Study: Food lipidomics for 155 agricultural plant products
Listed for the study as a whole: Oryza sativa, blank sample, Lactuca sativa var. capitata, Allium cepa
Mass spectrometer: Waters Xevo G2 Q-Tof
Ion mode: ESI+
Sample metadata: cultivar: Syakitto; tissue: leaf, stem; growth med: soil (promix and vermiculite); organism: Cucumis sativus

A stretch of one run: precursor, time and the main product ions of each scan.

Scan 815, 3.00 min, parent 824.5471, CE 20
105.0691  8, 107.0867  14, 109.1006  14,
129.0508  14, 133.1026  11, 135.1153  16,
147.1189  11, 149.1008  11, 159.1177  14,
161.1347  15, 184.0674  12, 184.0791  31,
215.1761  17, 259.2022  25, 333.2378  13,
335.2598  100, 336.2552  20, 336.2768  20,
337.2477  13, 349.2399  16, 437.3521  9,
529.3868  54, 530.3839  11, 593.4487  14,
609.4239  23, 611.4641  54, 612.4636  39,
824.5525  18

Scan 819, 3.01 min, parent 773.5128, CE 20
109.0849  10, 133.0972  40, 147.1172  20,
159.1126  13, 171.1125  72, 173.1264  13,
173.1375  16, 184.0716  20, 212.1085  21,
241.1981  15, 259.2042  47, 259.2174  11,
277.1808  16, 314.2140  9, 333.2447  11,
335.2617  54, 336.2697  26, 343.2542  11,
349.2470  14, 351.2747  10, 368.2568  15,
417.3131  16, 502.4127  11, 593.3917  33,
611.4600  100, 612.4611  19, 635.4847  27,
773.5238  18

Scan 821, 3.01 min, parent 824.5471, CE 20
131.0885  10, 159.1138  8, 159.1224  11,
173.1307  10, 184.0724  100, 185.0790  10,
185.1277  11, 241.2015  7, 259.2021  11,
269.1737  9, 275.1924  17, 321.1538  28,
333.2403  23, 335.2554  95, 349.2353  16,
355.2655  15, 390.1528  12, 489.3503  9,
529.3868  23, 530.4030  7, 569.4156  11,
570.4006  8, 593.4524  15, 609.4393  13,
611.4136  7, 611.4700  62, 612.4531  13,
612.4869  7

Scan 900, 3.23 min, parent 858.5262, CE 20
121.1039  11, 123.1140  9, 135.1177  10,
145.1014  5, 149.1327  10, 159.1203  6,
161.1352  5, 163.1460  5, 243.2127  10,
259.2060  13, 261.2204  28, 262.2276  15,
333.2423  7, 335.2571  100, 336.2595  61,
337.2715  21, 510.2212  5, 561.2669  19,
562.2725  12, 563.2665  9, 595.4806  11,
596.4774  20, 597.4715  8, 613.4873  18,
614.4730  17, 614.5004  14, 615.4756  6,
858.5219  8

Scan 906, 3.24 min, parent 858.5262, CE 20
134.1076  7, 147.1146  7, 212.1503  7,
239.1232  6, 243.2087  8, 259.2071  8,
261.2239  31, 262.2238  13, 335.2582  100,
336.2612  58, 337.2699  19, 338.2814  6,
561.2595  6, 561.2816  10, 562.2672  6,
562.2859  6, 563.2758  6, 595.4571  7,
595.4849  10, 596.4592  8, 596.4810  18,
597.4829  6, 613.4836  19, 614.4847  25,
614.5034  11, 615.4826  6, 840.4833  6,
858.5272  9

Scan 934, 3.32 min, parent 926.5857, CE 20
133.1026  27, 147.1281  51, 160.1336  27,
163.0635  29, 212.1490  36, 261.2304  34,
293.2079  55, 307.1653  54, 307.2189  89,
307.2339  100, 310.2549  43, 336.2693  54,
337.2718  27, 338.3595  30, 489.3825  27,
502.3848  32, 511.4015  62, 567.4476  60,
568.4388  33, 568.4653  69, 569.4371  89,
585.4387  66, 585.4710  38, 646.5044  75,
704.7983  48, 737.3573  47, 786.6267  32,
802.5112  32

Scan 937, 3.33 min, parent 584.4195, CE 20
105.0697  22, 107.0828  22, 119.0834  100,
121.0985  30, 121.1041  35, 131.0795  21,
133.1048  52, 138.1024  21, 143.0879  24,
145.0981  75, 147.1158  31, 148.0855  20,
155.0859  38, 157.1023  52, 159.1168  34,
165.0842  32, 169.1065  23, 171.1120  21,
183.1169  19, 185.1291  37, 195.1206  23,
197.1396  28, 203.1264  21, 203.1411  28,
211.1320  21, 211.1458  31, 221.1225  23,
221.1580  32

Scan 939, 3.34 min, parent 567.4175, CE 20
107.0866  30, 119.0739  27, 119.0842  42,
121.0199  29, 123.0771  20, 123.0868  23,
133.0969  33, 147.1125  26, 151.0758  28,
155.0843  20, 159.1121  37, 165.0915  27,
174.1365  27, 184.0715  36, 185.1363  21,
193.0944  17, 195.1152  36, 197.1309  16,
203.1407  19, 209.1266  35, 213.1092  17,
221.1530  100, 263.1726  56, 273.1618  24,
283.1708  23, 338.2416  22, 475.3460  17,
567.4163  44

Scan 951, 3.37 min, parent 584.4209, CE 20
105.0688  32, 107.0824  22, 117.0670  16,
119.0836  100, 121.1024  31, 123.0847  23,
129.0711  18, 133.1050  40, 145.0998  52,
147.1006  19, 147.1134  17, 155.1023  18,
157.1019  45, 158.1069  32, 159.1155  43,
169.0960  41, 171.1139  29, 173.0980  20,
175.1488  24, 183.1031  33, 183.1178  27,
197.1340  22, 211.1390  16, 213.1620  22,
221.1525  34, 260.1550  16, 265.1738  17,
302.2190  19

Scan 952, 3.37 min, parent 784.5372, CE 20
119.0795  5, 147.1254  6, 159.1195  5,
173.1275  4, 175.1472  11, 187.1513  4,
205.1595  6, 289.2117  10, 290.2323  9,
314.2779  7, 317.2369  5, 331.2612  23,
374.3086  9, 387.2869  53, 388.2961  8,
595.4581  39, 595.4816  31, 596.4674  16,
643.4506  5, 643.5121  35, 643.5308  100,
643.6066  6, 644.4947  12, 644.5293  42,
644.5485  22, 645.5274  16, 741.4909  5,
784.5286  27

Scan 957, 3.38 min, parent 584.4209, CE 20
105.0699  17, 105.0755  19, 107.0872  22,
119.0850  70, 121.1009  45, 131.0875  18,
132.0940  18, 133.1020  56, 135.1019  26,
135.1165  18, 137.0960  18, 145.1023  100,
146.1174  18, 147.1169  20, 157.1013  58,
159.1204  58, 170.1043  23, 171.1155  40,
183.1150  25, 185.1337  25, 187.1414  15,
203.1409  40, 207.1166  25, 211.1500  18,
213.1627  16, 221.1579  20, 249.1576  20,
584.4180  18

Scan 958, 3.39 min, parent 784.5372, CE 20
109.1013  4, 175.1512  5, 177.1277  8,
177.1572  4, 205.1579  4, 213.1582  3,
225.1268  3, 249.1662  4, 289.2141  6,
319.2219  3, 331.2626  19, 345.2943  3,
356.2932  11, 369.2885  5, 374.2979  6,
387.2805  31, 387.2981  24, 388.2947  20,
389.3027  5, 404.1256  4, 595.4536  34,
596.4465  6, 596.4916  6, 597.4727  5,
643.5300  100, 644.5312  47, 645.5278  10,
741.5100  5

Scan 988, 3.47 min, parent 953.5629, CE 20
556.1967  46, 557.1959  20, 558.1913  9,
569.1738  2, 569.2024  3, 597.2025  4,
629.2226  100, 630.2270  61, 631.2260  23,
675.2534  4, 675.2849  5, 676.2795  2,
953.5590  38

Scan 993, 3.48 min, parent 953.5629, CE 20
335.2583  2, 556.1946  52, 557.2016  22,
558.1999  8, 558.2271  4, 569.1960  2,
613.4717  3, 613.5079  2, 629.2237  100,
630.2268  56, 631.2094  12, 631.2405  16,
632.2334  2, 675.2544  6, 676.2634  3,
953.5641  47

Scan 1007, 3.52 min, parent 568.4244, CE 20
107.0890  55, 108.0898  29, 119.0845  100,
121.0991  33, 133.1021  53, 135.1195  31,
145.1016  64, 146.1063  30, 147.1101  74,
156.0878  50, 157.1011  57, 159.1157  51,
169.1009  28, 171.1160  71, 173.1323  58,
175.1424  31, 183.1200  39, 184.1223  34,
185.1325  38, 187.1539  28, 195.1138  36,
197.1350  71, 209.1298  45, 211.1473  29,
222.1278  45, 279.1903  29, 338.2636  37,
414.2982  30

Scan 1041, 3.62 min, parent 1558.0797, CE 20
184.0713  26, 778.5406  28, 779.5362  17,
780.5060  2, 780.5366  2, 793.5360  3,
1554.7815  2, 1556.0691  100, 1558.0759  97

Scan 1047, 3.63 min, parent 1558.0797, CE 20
184.0685  25, 184.0796  13, 778.5395  31,
779.5029  5, 779.5391  16, 780.5320  5,
932.6751  3, 1556.0687  100, 1558.0944  51

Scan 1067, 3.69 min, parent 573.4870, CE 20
105.0702  5, 107.0852  8, 109.0956  11,
109.1065  5, 117.0721  3, 120.0867  5,
121.1003  12, 121.1111  4, 123.1165  10,
133.1025  17, 135.1155  10, 135.1259  6,
137.1230  3, 137.1315  7, 137.1416  4,
139.1123  4, 141.1715  3, 147.1137  3,
149.1331  3, 151.1439  3, 151.1577  4,
177.1702  4, 240.2412  3, 245.2314  3,
318.2467  6, 319.2733  4, 438.2387  8,
573.4807  100

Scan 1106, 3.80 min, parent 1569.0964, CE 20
259.2049  3, 261.2202  4, 333.2404  7,
334.2436  2, 335.2564  41, 336.2607  11,
337.2718  11, 338.2755  3, 595.4695  16,
596.4724  9, 613.4805  100, 614.4836  61,
615.4866  13, 757.5302  2, 775.5300  3,
776.5380  2, 792.5588  74, 793.5626  57,
794.5634  17, 795.5527  2

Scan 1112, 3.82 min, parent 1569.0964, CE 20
259.2040  3, 261.2218  4, 333.2421  8,
334.2453  3, 335.2569  41, 336.2612  11,
337.2721  12, 338.2809  3, 595.4701  18,
596.4750  10, 597.4813  2, 613.4813  100,
614.4840  60, 615.4864  13, 757.5252  2,
776.5431  2, 792.5608  70, 793.5629  50,
794.5667  15

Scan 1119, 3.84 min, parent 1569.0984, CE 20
259.1983  3, 261.2213  4, 333.2400  6,
335.2575  41, 336.2614  10, 337.2708  11,
595.4678  16, 596.4700  9, 613.4807  100,
614.4843  64, 615.4860  13, 792.5591  82,
793.5637  58, 794.5625  16, 795.5615  2

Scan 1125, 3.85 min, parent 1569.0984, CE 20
259.2059  3, 261.2196  3, 333.2454  6,
334.2457  5, 335.2570  39, 336.2423  6,
336.2657  6, 337.2687  3, 338.2847  3,
503.5800  4, 595.4695  12, 596.4759  7,
613.4780  100, 614.4847  54, 615.4937  6,
739.5211  4, 792.5565  74, 793.5629  43,
794.5668  12, 794.5914  4, 1229.3694  2

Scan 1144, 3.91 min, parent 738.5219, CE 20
111.1162  2, 549.4868  100, 550.4890  43,
551.4850  6, 551.5088  6, 553.7686  3,
597.4878  15, 598.4963  9

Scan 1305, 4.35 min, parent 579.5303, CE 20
109.1043  8, 110.1073  2, 111.1128  2,
123.1196  4, 123.9096  2, 124.1180  2,
135.1136  1, 137.1360  6, 141.0809  1,
180.1920  2, 187.1478  2, 193.1961  2,
239.2382  2, 240.2371  2, 241.2278  2,
267.2727  1, 268.2668  5, 268.2796  3,
285.2266  1, 285.2473  2, 286.2427  1,
291.1812  1, 429.3077  1, 431.3755  2,
547.4337  2, 565.4992  1, 577.4948  3,
579.5305  100

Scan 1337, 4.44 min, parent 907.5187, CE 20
541.2086  10, 542.2120  5, 569.2010  100,
570.2047  51, 571.2042  21, 572.2021  3,
597.1968  32, 598.1950  16, 599.1974  7,
601.2278  6, 602.2333  3, 628.2153  17,
629.2203  76, 630.2228  42, 631.2224  20,
848.4929  2, 907.5189  30

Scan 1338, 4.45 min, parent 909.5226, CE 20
541.1969  5, 541.2197  6, 542.2075  9,
543.2101  4, 544.2066  3, 569.2018  91,
570.2025  100, 571.2015  55, 572.2062  13,
573.2098  3, 597.1918  26, 598.1992  33,
599.1979  16, 600.2014  6, 601.2181  5,
602.2320  7, 603.2184  2, 603.2444  2,
628.1860  3, 628.2162  15, 629.2200  69,
630.2236  81, 631.2222  47, 632.2255  13,
633.2295  2, 848.5087  2, 907.5221  10,
909.5220  26

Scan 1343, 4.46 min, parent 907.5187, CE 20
541.2060  10, 542.2105  4, 569.2013  100,
570.2040  51, 571.2023  24, 572.2072  2,
596.1935  2, 597.1954  31, 598.1976  17,
599.1967  7, 601.2294  6, 602.2214  2,
628.2138  17, 629.2219  80, 630.2244  41,
631.2229  18, 847.5019  2, 907.5192  29

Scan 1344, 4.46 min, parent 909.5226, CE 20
495.1649  3, 496.1643  3, 541.2065  10,
542.2105  10, 543.1991  6, 569.2012  99,
570.2040  100, 571.2037  58, 572.2018  17,
573.2104  3, 597.1971  31, 598.1990  34,
599.1989  19, 600.2016  7, 601.2089  3,
601.2333  5, 602.2280  6, 603.2264  3,
628.2143  14, 629.2214  76, 630.2222  87,
631.2222  47, 632.2258  15, 633.2266  2,
848.5093  3, 907.5203  14, 909.5218  31

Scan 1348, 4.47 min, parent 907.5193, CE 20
541.2059  10, 542.2130  5, 543.2029  2,
569.2007  100, 570.2047  55, 571.2026  24,
572.2033  3, 596.1905  2, 597.1943  34,
598.1984  18, 599.1990  8, 600.2142  2,
601.2244  6, 602.2258  3, 628.2115  19,
629.2204  79, 630.2248  46, 631.2234  19,
847.5015  2, 907.5179  26

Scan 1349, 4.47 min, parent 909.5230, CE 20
495.1711  3, 496.1712  3, 541.2061  11,
542.2110  10, 543.2070  5, 569.2018  97,
570.2048  100, 571.2037  55, 572.2047  18,
573.2130  3, 596.1920  2, 597.1968  30,
598.1975  33, 599.1973  18, 600.2090  5,
601.2167  6, 602.2317  7, 603.2252  3,
628.2134  14, 629.2216  82, 630.2253  85,
631.2231  49, 632.2262  14, 633.2328  2,
848.5068  2, 907.5207  13, 909.5215  25

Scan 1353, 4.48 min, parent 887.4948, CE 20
481.1856  16, 482.2130  6, 483.1914  10,
483.2193  6, 540.2199  4, 547.2284  6,
549.2239  9, 555.2048  38, 555.2348  64,
556.1975  6, 556.2288  29, 556.7668  4,
557.2377  5, 582.2144  4, 583.2204  28,
584.2231  8, 584.2559  5, 585.2175  5,
607.2574  7, 608.2731  11, 614.2346  96,
615.1873  5, 615.2397  100, 616.2189  20,
616.2498  36, 617.2169  6, 617.2551  9,
691.3303  4

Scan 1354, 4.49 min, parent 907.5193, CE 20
541.2041  11, 542.2086  6, 569.2006  100,
570.2026  50, 571.2024  25, 572.2037  3,
596.1852  2, 597.1949  34, 598.1967  17,
599.1965  8, 601.2280  6, 628.2142  20,
629.2211  81, 630.2227  44, 631.2234  19,
907.5190  30

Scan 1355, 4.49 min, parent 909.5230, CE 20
495.1654  2, 496.1736  2, 541.2062  11,
542.2112  10, 543.2038  4, 543.2274  2,
569.2021  98, 570.2051  100, 571.2041  55,
572.2070  19, 573.2101  4, 596.1971  2,
597.1961  26, 598.1974  35, 599.1978  18,
600.2083  8, 601.2240  7, 602.2300  7,
603.2172  2, 628.2155  14, 629.2205  75,
630.2247  86, 631.2222  46, 632.2258  16,
633.2267  2, 848.4977  4, 907.5212  14,
909.5212  27

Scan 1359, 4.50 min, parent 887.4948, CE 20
482.1866  5, 483.1941  4, 544.2600  5,
554.1979  7, 555.2261  53, 555.2546  17,
556.2208  36, 557.2131  7, 580.2676  4,
583.1995  9, 583.2338  9, 584.1906  17,
584.2291  5, 585.2070  6, 587.2310  5,
606.2220  5, 607.2563  7, 608.2700  5,
609.2691  6, 614.2341  81, 615.1140  4,
615.2453  100, 616.2316  67, 616.2557  56,
617.2425  14, 618.2419  4, 829.4681  6,
887.4935  25

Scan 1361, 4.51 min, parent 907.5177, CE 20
495.1681  2, 541.2079  10, 542.2092  5,
553.2033  2, 569.2021  100, 570.2040  52,
571.2029  22, 572.2069  2, 596.1889  3,
597.1953  32, 598.1995  18, 599.1988  8,
601.2274  6, 602.2303  3, 628.2139  21,
629.2222  85, 630.2239  44, 631.2230  20,
847.4927  2, 907.5200  30

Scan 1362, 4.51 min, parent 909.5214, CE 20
495.1695  2, 496.1712  3, 497.1653  2,
541.2059  10, 542.2071  11, 543.2106  5,
554.2156  2, 569.2025  89, 570.2049  100,
571.2039  61, 572.2034  15, 573.2125  3,
596.1901  2, 597.1976  32, 598.1983  33,
599.2014  20, 600.2013  9, 601.2252  6,
602.2306  5, 603.2291  3, 628.2162  14,
629.2222  75, 630.2238  85, 631.2228  46,
632.2263  15, 848.5071  2, 907.5197  14,
909.5258  27

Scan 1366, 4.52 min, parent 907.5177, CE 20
495.1640  2, 541.2053  10, 542.2072  5,
569.2001  100, 570.2036  49, 571.2024  23,
572.2079  2, 596.1900  3, 597.1952  31,
598.1974  17, 599.1953  7, 600.2144  2,
601.2278  6, 602.2281  3, 628.2138  20,
629.2203  81, 630.2227  44, 631.2211  20,
632.2200  2, 847.4904  3, 907.5180  30

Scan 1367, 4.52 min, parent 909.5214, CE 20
495.1627  2, 496.1592  2, 541.2056  10,
542.2079  9, 543.2053  5, 569.2009  91,
570.2028  100, 571.2020  53, 572.2039  17,
573.2090  3, 597.1953  30, 598.1975  31,
599.2003  18, 600.1925  5, 600.2221  3,
601.2308  5, 602.2274  7, 603.2274  3,
628.2138  13, 629.2198  68, 630.2219  84,
631.2222  43, 632.2249  13, 633.2318  3,
848.5035  3, 907.5162  12, 909.5187  24

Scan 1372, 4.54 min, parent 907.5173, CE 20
495.1664  2, 541.2055  10, 542.2117  4,
569.2007  100, 570.2035  47, 571.2022  22,
572.2032  2, 596.1904  2, 597.1942  32,
598.1959  18, 599.1925  7, 600.2184  3,
601.2293  6, 602.2294  3, 628.2147  19,
629.2211  81, 630.2234  43, 631.2217  20,
847.4941  2, 907.5167  29

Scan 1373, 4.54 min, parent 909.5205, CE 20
495.1635  3, 541.2072  9, 542.1917  5,
542.2140  5, 543.2119  6, 569.2010  98,
570.2036  100, 571.2001  58, 572.2053  17,
573.2058  3, 596.1934  2, 597.1957  29,
598.1982  33, 599.1968  20, 600.2061  7,
601.2169  6, 602.2319  6, 628.2153  13,
629.2193  74, 630.2224  85, 631.2223  48,
632.2260  17, 848.4999  3, 849.4894  2,
907.5185  13, 909.5229  26

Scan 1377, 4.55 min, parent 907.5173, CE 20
541.2083  10, 542.2139  4, 569.1998  100,
570.2034  54, 571.2018  23, 596.1893  3,
597.1961  34, 598.1988  19, 599.1970  7,
601.2246  6, 602.2294  3, 628.2155  21,
629.2220  89, 630.2237  47, 631.2251  19,
847.4995  2, 907.5171  32

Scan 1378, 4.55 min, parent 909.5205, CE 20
495.1627  2, 496.1669  3, 541.2054  11,
542.2068  10, 543.2042  4, 553.2082  3,
569.2005  92, 570.2028  100, 571.2017  58,
572.2037  17, 573.2028  4, 597.1941  28,
598.2003  33, 599.1938  19, 600.2037  6,
601.2251  7, 602.2304  6, 628.2130  14,
629.2200  76, 630.2213  91, 631.2214  50,
632.2224  16, 633.2297  3, 848.5004  2,
907.5195  11, 909.5192  26

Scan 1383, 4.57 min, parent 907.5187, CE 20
541.1968  4, 541.2206  5, 542.2062  4,
569.2013  100, 570.2028  53, 571.1555  2,
571.2031  21, 572.1970  2, 597.1978  31,
598.1564  2, 598.1981  19, 599.1956  8,
600.2238  2, 601.2211  7, 602.2272  3,
628.2161  19, 629.2203  83, 630.2285  49,
631.2275  18, 632.2316  3, 847.4801  4,
907.5210  35

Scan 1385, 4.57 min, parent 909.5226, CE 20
495.1722  3, 541.2085  9, 542.2130  8,
543.2089  4, 553.2072  4, 569.1359  4,
569.2007  85, 570.2048  100, 571.2053  51,
572.2057  14, 597.1777  7, 597.2008  22,
598.1992  21, 599.1999  18, 600.2020  5,
601.2171  4, 601.2420  3, 602.2190  8,
602.2438  3, 628.2224  15, 629.2253  70,
630.2257  80, 631.2258  38, 632.2089  7,
633.2220  3, 848.4822  3, 907.5187  12,
909.5201  22

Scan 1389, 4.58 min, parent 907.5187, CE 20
495.1607  4, 541.2126  9, 542.2245  5,
569.2000  98, 570.2049  51, 571.2009  22,
572.2080  5, 596.1871  2, 597.1943  47,
598.1929  18, 599.1918  5, 599.2272  2,
600.1946  2, 601.2286  5, 602.2311  2,
628.2119  22, 629.2206  100, 630.2258  60,
631.2194  21, 847.4929  3, 907.5228  37

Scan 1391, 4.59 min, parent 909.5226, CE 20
541.1766  3, 541.2119  13, 542.2026  7,
542.2242  3, 554.1972  3, 569.1995  99,
570.2071  98, 571.2051  76, 572.1800  6,
572.2111  12, 573.2117  6, 597.1979  35,
598.1994  31, 599.1948  13, 600.1915  5,
602.2254  3, 628.2073  12, 628.2462  8,
629.2159  68, 630.2227  100, 631.2318  44,
632.2297  4, 633.2345  4, 702.5376  4,
848.4848  7, 907.5078  4, 907.5401  5,
909.5266  26

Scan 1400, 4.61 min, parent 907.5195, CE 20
184.0795  3, 541.2065  9, 542.2050  11,
569.1386  3, 569.1743  22, 569.2028  100,
570.2043  47, 571.2058  23, 571.2330  17,
572.1849  4, 574.5463  4, 586.2000  7,
597.2010  36, 598.1955  20, 599.1944  7,
599.2237  4, 601.2299  5, 627.2440  3,
628.1859  8, 628.2239  16, 629.1359  14,
629.2247  91, 630.2270  50, 630.2650  6,
631.2313  19, 631.2609  8, 820.4938  6,
907.5156  29

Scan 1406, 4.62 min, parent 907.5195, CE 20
254.1470  4, 368.2043  4, 541.1965  7,
542.1266  6, 569.0862  4, 569.2056  86,
570.1969  63, 571.2016  20, 596.1913  5,
597.1934  19, 597.2202  8, 598.2019  19,
599.1992  16, 601.2361  18, 602.2203  5,
627.1951  11, 627.2296  31, 628.1240  4,
628.2227  31, 628.2578  5, 629.2184  100,
630.2267  57, 631.1973  6, 631.2227  18,
632.7726  7, 819.5018  4, 876.4755  8,
907.5140  36

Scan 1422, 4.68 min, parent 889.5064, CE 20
481.1860  8, 482.1840  3, 555.1297  5,
555.2057  42, 555.2297  77, 556.2213  38,
556.2469  15, 557.2184  16, 557.2396  7,
558.2158  3, 582.2070  6, 583.1992  9,
583.2344  5, 584.2131  10, 585.2166  7,
586.1791  4, 586.2141  4, 587.2038  3,
587.2403  5, 614.2227  33, 614.2416  54,
615.1697  3, 615.2436  100, 616.2162  10,
616.2470  45, 617.2455  19, 622.8350  5,
830.5064  3

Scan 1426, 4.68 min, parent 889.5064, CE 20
481.1879  7, 482.1888  3, 483.1937  2,
509.1525  5, 538.2148  2, 544.7502  3,
552.1960  9, 554.2025  4, 555.2229  100,
556.2241  52, 557.2076  13, 557.2424  5,
558.2575  5, 582.2171  3, 583.1921  7,
583.2269  13, 584.2056  9, 584.2350  11,
585.2188  7, 614.2308  44, 614.2787  2,
615.2388  91, 616.2288  19, 616.2545  37,
617.2342  16, 620.6963  2, 709.4247  3,
889.5120  38

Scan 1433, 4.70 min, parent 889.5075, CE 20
208.0002  3, 481.1882  5, 482.1835  8,
483.1534  3, 529.2469  4, 555.2036  22,
555.2258  65, 556.1950  4, 556.2262  35,
557.1813  4, 557.2273  24, 582.1823  3,
583.2089  10, 583.2338  12, 584.2051  5,
584.2512  3, 587.2148  3, 614.2182  64,
614.2463  40, 615.1890  5, 615.2424  100,
616.1708  4, 616.2435  47, 617.0964  11,
617.2526  19, 618.2524  4, 830.4673  3,
889.5170  43
